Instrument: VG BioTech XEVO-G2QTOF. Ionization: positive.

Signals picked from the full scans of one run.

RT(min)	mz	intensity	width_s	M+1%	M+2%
5.38	503.265	3.9e2	8	-	-
5.39	486.245	5.0e1	8	-	-
5.41	169.085	8.7e2	10	7	-
5.41	467.246	3.0e2	6	-	-
5.41	317.184	1.1e2	6	-	-
5.42	504.267	2.0e2	8	-	-
5.42	431.221	5.4e1	11	-	-
5.47	485.250	2.6e2	12	-	-
5.48	504.285	1.1e2	8	-	-
5.48	1124.487	9.4e1	5	-	-
5.48	318.169	5.7e1	8	-	-
5.52	1121.511	5.6e2	7	-	-
